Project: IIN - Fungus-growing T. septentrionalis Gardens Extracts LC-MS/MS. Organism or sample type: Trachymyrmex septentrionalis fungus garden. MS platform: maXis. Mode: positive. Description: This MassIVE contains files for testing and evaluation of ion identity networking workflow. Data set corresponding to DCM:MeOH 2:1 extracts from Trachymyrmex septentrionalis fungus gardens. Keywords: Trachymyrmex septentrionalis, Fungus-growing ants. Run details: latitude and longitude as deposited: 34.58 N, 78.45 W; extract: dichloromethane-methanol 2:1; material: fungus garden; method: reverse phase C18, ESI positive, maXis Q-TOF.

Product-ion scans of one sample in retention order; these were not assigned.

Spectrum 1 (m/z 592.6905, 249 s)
102.0693	61
111.0784	21
133.0898	100
134.0943	30
168.1189	19
175.1075	17
177.1150	23
178.1159	21
219.1329	16
221.1392	16
307.0150	16
452.7145	17
485.2305	23
504.2664	16

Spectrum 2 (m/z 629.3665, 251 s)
131.0614	44
133.0883	100
177.1094	49
188.1038	16
193.1020	20
196.0894	24
221.1396	35
240.1615	17
249.1242	16
292.8455	16
336.6529	16
478.2587	19
481.2727	19
550.0134	18

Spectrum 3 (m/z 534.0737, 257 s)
102.0662	18
113.0369	15
121.0394	24
131.0840	24
133.0798	100
152.0576	17
177.1090	53
201.0969	15
204.0758	14
221.1366	34
372.6920	18
449.1171	14
479.0078	15
504.7425	15

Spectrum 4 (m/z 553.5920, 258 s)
124.0834	23
133.0863	62
159.0967	12
175.1001	14
177.0818	12
177.1091	100
179.1251	16
221.1417	34
284.1756	17
331.1636	13
353.2198	13
362.9913	14
419.2282	17
525.3474	12

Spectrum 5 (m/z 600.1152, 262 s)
102.0734	31
117.0645	14
124.0783	15
133.0884	100
134.0910	22
137.0748	14
144.0746	14
157.0743	14
166.0898	16
177.1134	41
179.0162	17
265.1560	22
409.4859	17
525.2932	16

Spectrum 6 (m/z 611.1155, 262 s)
102.0681	36
117.0941	25
124.0889	35
133.0828	100
155.1055	43
166.0692	21
174.0706	31
177.1082	100
188.0984	22
221.1430	54
255.1008	19
309.2046	23
395.7754	19
584.6856	19

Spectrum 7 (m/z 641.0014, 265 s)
102.0640	12
124.0781	33
133.0862	100
134.0914	17
146.1026	21
159.1014	17
177.1136	96
178.1121	15
276.1585	16
283.1684	21
337.2097	13
525.2798	16
602.0261	52
603.0234	20

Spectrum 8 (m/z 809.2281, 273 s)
102.0697	28
124.0958	23
131.0846	17
133.0885	100
155.1225	21
175.1091	24
177.1106	81
181.1065	14
190.1139	14
219.1570	16
221.1510	27
283.2192	16
309.1972	17
644.0025	14

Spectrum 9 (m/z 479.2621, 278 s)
102.0680	9
117.0372	8
124.0730	6
133.0838	11
140.0638	6
166.0879	6
177.1087	7
210.1050	7
242.1111	6
251.1242	100
252.1268	13
277.1001	8
313.0905	7
349.1788	7

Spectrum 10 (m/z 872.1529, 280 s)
115.0724	17
198.9408	20
251.0559	33
251.1302	100
252.0537	30
252.1270	21
252.1499	21
269.1624	19
382.4034	19
597.0554	22
643.9797	20
644.0112	28
644.0540	54
731.8121	18

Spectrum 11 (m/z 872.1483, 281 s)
131.0695	16
133.0873	15
167.0882	14
175.0976	12
226.0808	13
251.1227	100
276.1753	12
293.1207	13
338.9861	16
562.6512	11
601.3279	16
644.0072	65
645.0051	11
674.9194	12

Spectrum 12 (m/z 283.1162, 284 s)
106.0244	6
107.0828	8
109.0676	12
119.0491	100
120.0419	7
135.0821	6
145.0234	7
166.9987	7
191.1426	6
218.8916	8
224.0164	9
236.1935	12
264.1993	11
264.2622	6

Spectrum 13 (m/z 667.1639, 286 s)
177.1188	4
291.9603	4
539.9266	4
540.0600	7
540.9173	3
621.8849	37
621.9478	42
622.0845	100
622.1673	7
622.8533	6
622.9026	10
622.9598	5
623.0879	25
624.0892	6

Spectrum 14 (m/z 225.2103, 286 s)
100.0958	12
100.1166	37
117.9541	8
128.9562	7
135.9405	6
143.0907	100
143.1290	100
144.0813	12
144.1426	23
164.9254	8
167.0593	9
177.0005	4
201.0711	10

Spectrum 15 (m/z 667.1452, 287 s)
331.9300	3
477.9915	3
478.0267	3
539.9906	3
540.0291	3
558.0699	4
621.8868	43
621.9898	30
622.0873	100
622.8763	5
622.9207	9
622.9891	5
623.0850	20
624.0550	4

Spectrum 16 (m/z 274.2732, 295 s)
102.0911	6
106.0846	4
120.0739	5
121.1116	7
147.0823	10
155.0435	7
167.0527	7
176.9308	3
230.2462	17
252.9464	4
254.2432	4
256.2600	40
257.2597	3
274.2702	100

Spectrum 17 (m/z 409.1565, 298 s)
213.0440	100
235.0680	90
285.0714	72
290.0243	75
292.8852	93
322.9644	83
328.0490	38
332.9701	100
339.2138	80
349.0176	80
351.2795	51
370.1411	49

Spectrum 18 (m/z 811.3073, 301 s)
222.9247	17
347.0852	15
365.8274	17
402.9113	19
425.0697	35
425.1290	100
426.1096	15
426.1465	15
427.1106	17
427.1788	30
428.1353	16
508.0755	14
542.1793	16
691.0007	16

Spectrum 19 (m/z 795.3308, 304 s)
207.0377	14
326.7717	17
378.8514	14
409.1610	100
410.0526	11
410.1633	20
410.1882	19
513.0502	11
549.1490	15
564.3433	10
606.9452	10
711.9167	16
712.9446	11
719.9736	12

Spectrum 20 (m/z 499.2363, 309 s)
144.0900	60
179.0822	73
181.0269	92
185.0127	75
209.9955	60
250.1062	56
254.9906	75
255.0226	67
257.1154	69
265.1377	81
367.0396	79
385.4628	66
445.1216	100
454.4986	62

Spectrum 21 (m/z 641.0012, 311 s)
190.8410	14
236.9358	16
329.0004	16
368.8690	16
395.9662	14
441.6962	14
479.2107	14
522.0054	18
582.0070	15
601.9275	22
601.9681	20
602.0317	100
603.0337	25
604.0209	17

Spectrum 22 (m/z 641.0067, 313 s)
111.0867	33
159.1033	22
237.0322	22
311.0002	22
316.9890	24
407.2650	21
479.1587	24
495.6564	21
550.0935	22
556.8318	26
602.0255	100
602.9953	21
604.0392	24
641.0131	28

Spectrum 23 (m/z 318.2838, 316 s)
136.9777	13
146.9449	13
147.0003	10
149.9898	9
153.1047	9
163.0405	9
164.1140	11
181.9760	12
185.0952	11
193.9696	11
209.9987	10
211.1487	10
215.0643	12
219.1794	100

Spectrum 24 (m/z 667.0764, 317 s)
214.9720	4
232.1160	5
539.9205	4
539.9747	12
540.0667	5
558.0291	4
558.0585	6
621.8247	7
622.0151	100
622.1767	8
622.9362	11
623.0115	18
623.0492	18
624.1059	4

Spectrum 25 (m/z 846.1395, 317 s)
223.0780	15
225.1523	26
237.0993	14
298.8777	19
331.1861	17
361.2862	14
425.1732	13
469.2437	19
605.3759	15
643.8218	26
643.9233	21
644.0268	100
645.0433	14
696.2564	19

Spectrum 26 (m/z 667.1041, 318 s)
333.8801	4
455.0237	4
477.8212	4
539.9772	5
540.0742	9
540.1142	4
540.8989	4
557.9834	5
621.8077	6
621.8657	19
621.9277	19
622.0942	100
623.0747	15
623.1144	15

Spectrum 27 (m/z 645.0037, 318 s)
133.0894	61
177.0712	66
209.1644	52
209.9823	51
244.0515	74
278.8811	65
333.9070	100
391.0563	52
410.1685	54
534.5295	62
560.8799	47
585.2679	50
586.0566	50
641.5058	57

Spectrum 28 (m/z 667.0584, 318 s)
136.0290	3
324.2193	3
343.1535	3
560.6460	3
591.0298	3
591.8959	3
602.0762	4
621.8922	16
622.0045	44
622.0863	100
622.3566	4
622.9052	5
622.9958	9
623.0941	14

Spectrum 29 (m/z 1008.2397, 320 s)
205.0381	3
331.1266	4
387.1906	4
529.1565	3
615.4549	3
621.8986	10
621.9424	15
622.0393	100
622.9145	3
622.9448	2
623.0136	11
623.0450	11
623.0910	5
697.9293	3

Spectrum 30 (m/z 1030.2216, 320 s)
384.8554	19
387.2045	17
409.0954	43
409.1428	100
409.2194	82
410.1523	42
410.2300	33
412.9319	21
457.0394	16
527.0222	16
599.9566	15
621.1068	18
871.9402	18
1025.2240	16

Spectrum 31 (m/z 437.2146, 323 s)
124.9713	100
137.1015	77
149.0328	80
171.0812	77
176.0543	66
202.0999	68
211.1610	78
212.8398	58
237.0997	71
287.2705	58
303.1645	84
348.8395	66
399.2796	75
410.2794	73

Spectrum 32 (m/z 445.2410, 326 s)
101.0571	16
111.0371	34
129.0491	17
155.0628	100
155.1263	16
156.0686	13
173.0677	59
173.0916	43
174.0603	9
174.0894	26
199.1038	12
217.0926	33
255.1364	11
255.1612	22

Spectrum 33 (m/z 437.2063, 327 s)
121.0949	11
136.0932	8
142.1340	8
155.0929	8
184.9885	10
202.8163	9
203.1040	8
227.0561	8
244.9009	9
248.1124	10
303.1038	16
310.0907	9
337.1389	14
437.2119	100

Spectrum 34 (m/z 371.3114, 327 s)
120.9737	12
135.1060	11
159.0846	11
178.9991	10
189.0088	14
247.9393	12
247.9723	10
268.1967	15
268.2587	100
269.2811	35
270.9389	13
297.9716	13
327.9412	10
331.9539	10

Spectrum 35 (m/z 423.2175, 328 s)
141.0474	61
173.1429	94
175.0393	98
184.8521	62
203.8455	57
238.1019	80
289.0208	55
297.1638	59
306.9884	100
320.9661	67
331.1523	75
334.9420	58
340.1469	63
353.2976	57

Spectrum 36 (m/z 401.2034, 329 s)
101.0772	27
111.0442	52
112.0490	21
127.0652	17
153.0391	21
155.0799	66
156.0785	22
165.1419	21
173.0837	100
217.9743	18
236.0912	29
255.1860	34
270.9049	17
323.2543	17

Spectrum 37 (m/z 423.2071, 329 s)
98.9688	57
148.9954	36
161.0434	37
170.9041	46
198.0297	57
224.1149	35
285.0963	47
286.9565	41
297.1953	100
321.0374	44
332.1699	36
339.1046	37
353.2717	40
404.9535	38

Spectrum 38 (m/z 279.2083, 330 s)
121.0568	8
134.0990	15
150.0943	10
152.1053	100
153.1102	7
174.8975	9
183.0983	9
200.0551	8
201.0476	13
215.0174	6
218.0519	8
224.0566	7
232.0701	7
259.0614	8

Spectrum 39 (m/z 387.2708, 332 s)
149.0266	6
167.9953	5
172.9362	6
204.8911	4
224.9275	6
267.1293	6
281.1614	5
305.1510	5
305.9442	4
328.3873	3
338.9573	5
387.2688	100

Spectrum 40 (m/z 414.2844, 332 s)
105.0727	8
115.0879	3
116.0693	4
117.0743	5
141.0706	4
165.0703	4
181.0979	3
195.0752	4
209.1259	6
222.1059	5
237.1260	100
238.1276	24
315.1725	51
316.1739	13

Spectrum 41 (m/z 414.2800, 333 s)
100.1228	4
105.0731	6
116.0737	4
119.0888	4
131.0776	4
167.0927	8
168.1129	4
172.0918	4
209.1312	4
233.0584	4
237.1291	100
238.1226	17
315.1808	48
316.1665	13

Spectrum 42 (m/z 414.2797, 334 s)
100.1153	3
105.0744	6
117.0654	4
154.0629	3
177.0927	3
204.1004	3
209.1380	6
223.1142	3
237.1350	100
238.1427	11
254.9296	3
315.1795	34
316.1891	9
317.1942	6

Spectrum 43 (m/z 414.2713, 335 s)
100.1146	8
101.0786	6
105.0692	9
147.0748	7
159.0793	6
179.0727	5
209.1338	6
237.1268	100
238.1305	24
238.1593	22
239.1595	6
315.1693	35
315.2140	27
316.1756	16

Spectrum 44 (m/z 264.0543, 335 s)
135.1180	11
166.9883	11
167.9968	100
168.9958	14
169.0769	3
169.7883	10
222.8557	7
244.1147	11
262.2523	4

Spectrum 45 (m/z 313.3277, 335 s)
105.0337	17
145.0983	16
149.0618	17
150.8735	13
185.0154	14
194.8570	14
211.2063	7
237.1091	24
256.8421	6
268.2679	100
269.2657	57
270.2708	13
309.1077	7

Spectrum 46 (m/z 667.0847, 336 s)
153.0418	8
159.1035	8
222.0493	8
231.1928	9
264.2094	10
337.0995	10
339.2913	8
519.4373	8
540.0003	10
621.8896	8
622.0200	100
622.1121	31
623.0419	12
624.0805	8

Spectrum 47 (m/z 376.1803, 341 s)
105.0235	11
105.0406	34
106.0530	23
149.0676	100
149.0946	22
150.0438	12
165.1050	13
201.9146	13
209.0559	16
233.1897	12
235.0090	9
282.1516	10
327.7612	16
337.1661	10

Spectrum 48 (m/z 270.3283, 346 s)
117.0683	8
147.8402	6
149.1506	10
156.0820	3
156.1392	7
157.1831	9
158.1517	13
158.1774	28
158.1959	39
167.0788	7
167.9997	4
181.0361	5
197.1333	6
270.3307	100

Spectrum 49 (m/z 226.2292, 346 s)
102.0898	6
116.0165	3
123.0676	8
144.1187	47
144.1444	100
145.1511	6
157.1024	9
158.0202	10
166.9943	9
226.2300	16

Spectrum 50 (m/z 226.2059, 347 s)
102.1119	11
116.1068	9
116.1231	4
137.0965	6
144.1385	100
144.1679	35
145.1417	30
192.1143	7
215.0132	5

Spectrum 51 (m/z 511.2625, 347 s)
160.9851	62
170.9956	54
227.2069	49
245.1043	52
258.1827	54
291.0392	70
307.1822	50
356.1021	46
399.1422	51
411.1762	100
411.2810	48
412.1810	52
412.2657	62
486.2901	70

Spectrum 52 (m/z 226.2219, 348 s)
97.0375	7
97.1023	13
102.0919	11
113.0297	7
121.0743	7
124.9881	5
126.1445	6
143.0233	6
144.1370	100
145.1402	6
151.9822	9
194.8406	7
196.0265	8
226.2215	17

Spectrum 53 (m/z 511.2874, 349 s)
131.1044	12
206.9778	14
259.0252	9
267.0921	9
274.9980	15
275.1962	9
406.1035	10
411.0423	14
413.2112	12
434.2139	11
451.2456	10
459.5322	12
472.8786	9
511.2856	100

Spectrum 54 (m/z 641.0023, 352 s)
125.0945	59
133.0778	52
157.0822	52
228.0588	50
231.0621	62
232.1195	90
483.2853	57
520.0010	55
524.4283	55
601.8970	50
601.9881	100
604.0051	66
611.2717	50
639.2569	56

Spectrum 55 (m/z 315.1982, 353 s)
109.1028	13
145.0618	11
157.0670	13
171.0835	30
187.1099	100
188.1163	16
189.0490	13
199.1080	11
200.1087	15
227.1398	16
228.1815	18
269.1854	15
270.1918	15
307.0312	12

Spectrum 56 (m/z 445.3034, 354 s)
149.0249	86
157.0963	56
173.0758	76
174.1041	64
201.1103	51
209.1075	36
211.0779	52
225.0739	59
265.0848	79
317.9952	49
323.2018	100
357.1941	60
387.1655	48
437.2017	38

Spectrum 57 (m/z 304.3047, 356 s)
97.0093	10
106.0427	6
129.0298	6
155.0881	6
157.0940	6
164.1111	7
165.0984	12
177.1410	6
212.2402	88
213.2495	21
219.1602	9
220.1740	12
247.1673	6
304.3026	100

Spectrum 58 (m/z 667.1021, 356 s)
105.0549	6
133.1150	7
288.9658	5
478.0223	7
507.2680	5
539.9809	12
551.2621	8
602.1053	5
621.9957	92
622.0260	100
622.1071	35
622.9811	16
623.0448	20
664.3794	5

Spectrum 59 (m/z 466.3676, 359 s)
115.0766	12
141.0667	12
168.9949	12
173.0789	13
174.0069	11
191.1278	9
260.9136	9
295.1139	10
358.2014	11
366.2465	10
367.2617	100
368.2694	40
378.1934	10
464.2188	9

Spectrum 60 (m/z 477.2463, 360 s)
167.9912	46
190.8549	34
197.1300	37
216.9140	31
225.0431	35
249.1105	49
250.1778	40
293.0217	38
375.1852	27
396.0459	27
397.1813	100
399.2104	22
414.9522	22

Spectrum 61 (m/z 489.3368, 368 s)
152.9499	15
205.0991	10
255.0847	13
299.0955	15
339.0167	8
343.2513	10
345.2460	9
365.1389	10
367.2574	9
378.9991	11
419.1513	9
438.2482	15
469.0442	12
489.3350	100

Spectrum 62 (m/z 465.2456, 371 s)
100.9723	5
170.9615	9
202.1070	5
203.1423	5
217.1284	7
230.9751	5
294.9391	5
299.0573	8
305.1689	5
357.1764	7
359.0733	8
375.1656	6
431.1075	5
465.2469	100

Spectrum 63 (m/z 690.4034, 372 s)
276.8453	5
340.1691	5
357.2202	4
453.2474	4
460.2432	5
478.1951	4
478.2416	6
478.2708	5
479.2560	4
559.2995	5
577.3182	32
578.3160	5
673.4094	4
690.4064	100

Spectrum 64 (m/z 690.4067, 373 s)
170.9679	11
230.0158	10
247.9334	13
283.1076	13
353.6901	14
438.2321	13
478.2782	15
488.1706	12
505.0451	10
577.3271	16
579.3335	10
582.0227	10
649.0157	11
690.3992	100

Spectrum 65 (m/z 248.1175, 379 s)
101.0597	11
123.0112	39
141.0209	20
159.0340	16
165.0914	15
167.0001	53
168.0086	20
175.0647	17
177.0406	15
185.0117	100
186.0216	25
203.0221	98
221.0309	29
222.0337	17

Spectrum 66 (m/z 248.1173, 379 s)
141.0225	44
145.0672	18
157.0526	12
166.9998	100
184.9810	15
185.0128	76
193.1140	14
194.0762	13
195.0549	11
203.0258	71
205.0341	14
205.0960	10
221.0348	32
246.2399	15

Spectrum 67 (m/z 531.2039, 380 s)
196.9485	11
221.0347	10
252.1265	12
267.1566	9
285.1042	21
291.1442	16
303.1129	42
369.1620	10
413.1479	26
421.2459	10
451.3344	13
495.2273	41
497.3251	11
531.2075	100

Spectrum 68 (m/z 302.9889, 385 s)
123.0150	3
129.0683	3
145.0636	4
146.0701	8
165.9793	50
166.9876	5
173.1288	3
218.0278	3
223.1158	11
223.1521	2
224.1197	7
225.0462	3
300.9928	100
302.9900	29

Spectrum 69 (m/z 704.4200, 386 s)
246.0902	15
278.9752	19
302.1460	14
392.8515	13
506.2814	28
520.2113	20
535.2467	16
561.4821	23
581.8064	18
605.3473	13
623.0270	16
623.0975	13
644.0150	28
704.4241	100

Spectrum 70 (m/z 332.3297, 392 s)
109.1073	13
119.0320	14
132.0440	13
159.1146	7
209.2118	8
240.2332	8
240.2689	91
241.2740	44
253.2128	11
303.9532	9
313.2554	11
330.1896	6
330.3303	7
332.3266	100

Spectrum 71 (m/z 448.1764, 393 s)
126.0504	6
190.0243	6
211.0495	6
241.1501	8
247.1316	6
324.3269	8
326.2366	6
338.0613	7
391.3701	11
404.1850	100
405.1859	21
423.2138	6
446.2755	6
448.1751	16

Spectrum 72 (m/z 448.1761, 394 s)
162.0061	3
186.0408	3
210.0356	4
215.0347	3
232.0430	18
346.3091	7
359.1284	3
384.1979	3
404.1846	100
405.1923	15
406.1828	14
425.7138	3
445.2016	3
448.1716	23

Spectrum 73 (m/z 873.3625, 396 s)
404.1861	14
405.1938	3
448.1762	100
449.1814	19
450.1722	7

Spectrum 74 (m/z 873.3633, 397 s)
404.1884	13
405.1870	2
448.1755	100
449.1779	25
450.1792	5

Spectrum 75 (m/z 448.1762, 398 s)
173.1321	7
174.1381	3
185.1334	3
191.1432	3
227.1028	2
232.0406	8
284.7187	2
362.0925	2
404.1869	89
405.1877	13
406.1822	5
428.4311	2
431.1949	2
448.1779	100

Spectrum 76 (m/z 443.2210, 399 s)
109.0637	7
119.0617	20
127.1557	5
155.0168	100
156.0105	12
184.0448	8
198.0558	6
210.0571	17
240.1911	6
255.2118	7
272.0601	24
308.0706	6
382.1953	8
441.2620	7

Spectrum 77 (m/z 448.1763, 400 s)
173.1351	8
175.1138	7
179.0121	3
185.1340	3
191.1435	12
199.1127	3
227.1087	4
232.0408	4
269.1560	5
300.0503	9
404.1846	57
405.1866	12
406.1727	4
448.1747	100

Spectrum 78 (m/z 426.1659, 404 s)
151.0333	34
155.0208	30
166.0690	29
219.0070	27
234.0156	72
246.9978	41
262.0118	93
263.0143	18
264.0046	32
324.3245	25
329.0751	36
339.1651	20
344.0883	100
426.1634	46

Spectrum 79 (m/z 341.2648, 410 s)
150.0485	3
171.0624	4
174.0918	3
175.1115	5
191.1424	100
191.1894	3
192.1476	26
251.1116	3
265.1556	3
325.1271	3
325.2196	14
325.2767	3
339.2839	3
341.2644	31

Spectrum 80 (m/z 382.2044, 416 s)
109.0678	11
120.0623	10
124.9948	10
155.0165	100
156.0224	12
172.0437	9
184.0427	14
202.1545	16
210.0042	9
211.0609	8
341.1773	12
343.2222	14
359.1544	8
359.1910	25

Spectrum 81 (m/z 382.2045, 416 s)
107.0869	14
119.0557	30
131.0844	17
135.0894	14
155.0146	100
155.0816	14
177.1122	15
198.0561	13
210.0551	14
250.0559	19
331.2157	17
341.1968	13
377.1955	16
380.3281	14

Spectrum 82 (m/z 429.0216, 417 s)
95.0477	4
136.0209	3
166.9859	2
167.9940	55
168.9970	10
169.9917	3
234.0391	8
262.0349	100
263.0375	12
264.0318	12
341.1849	2

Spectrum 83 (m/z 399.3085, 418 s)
97.0450	5
100.9444	6
115.9617	9
117.9623	12
163.9993	6
167.9929	10
177.0897	5
197.0778	6
204.9651	5
215.0515	7
271.9346	6
334.1480	5
337.2421	5
399.3083	100

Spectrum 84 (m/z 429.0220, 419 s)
109.0046	14
167.9925	53
172.9918	11
224.9678	10
234.0414	12
235.0443	13
262.0357	100
263.0403	29
264.0298	19
306.0921	10
311.3057	11
329.2378	9
379.0328	9
414.2389	10

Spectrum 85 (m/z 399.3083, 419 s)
114.9514	12
127.0366	9
138.1380	9
145.1099	8
169.0132	9
289.9595	7
306.2824	8
326.2750	9
337.2020	11
341.1763	8
346.3259	7
354.2639	8
375.1600	9
399.3117	100

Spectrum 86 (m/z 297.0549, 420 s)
105.0600	12
105.0736	7
137.1368	9
159.1238	14
161.0938	7
167.9942	100
168.9985	16
169.9861	17
181.9849	7
197.9606	7
199.9484	6
227.1187	11
239.1467	8
295.1062	7

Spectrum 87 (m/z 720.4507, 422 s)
130.0057	15
164.9270	10
184.0718	15
223.1300	12
240.1684	10
309.2794	11
347.1972	11
351.1799	10
453.2208	11
464.2650	10
488.2098	11
607.3734	31
608.3716	35
720.4525	100

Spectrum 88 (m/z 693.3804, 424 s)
133.0818	4
161.1330	4
181.0447	4
184.0749	4
301.0258	4
306.7635	5
311.2469	4
453.1897	6
475.8047	4
522.0084	5
553.2819	4
562.3424	5
691.3922	5
693.3840	100

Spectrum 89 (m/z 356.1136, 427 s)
107.0875	14
133.0656	100
147.0852	13
149.0288	20
149.1339	13
166.9817	14
179.9946	33
189.1294	34
235.1690	13
253.2857	14
266.0639	12
268.1718	12
270.1917	15
356.1118	64

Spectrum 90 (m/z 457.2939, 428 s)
168.0024	14
175.1458	16
182.0805	12
198.1089	17
238.1746	14
292.1691	12
312.2046	14
327.1375	12
352.3655	14
377.1859	15
395.2144	50
398.2886	12
400.2053	15
457.2941	100

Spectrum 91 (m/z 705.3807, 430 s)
121.0684	5
175.0921	4
210.1209	4
305.3453	4
311.2929	10
312.2982	4
333.1874	4
375.2022	4
453.1708	4
523.2715	4
543.3451	5
625.3204	11
703.5360	5
705.3789	100
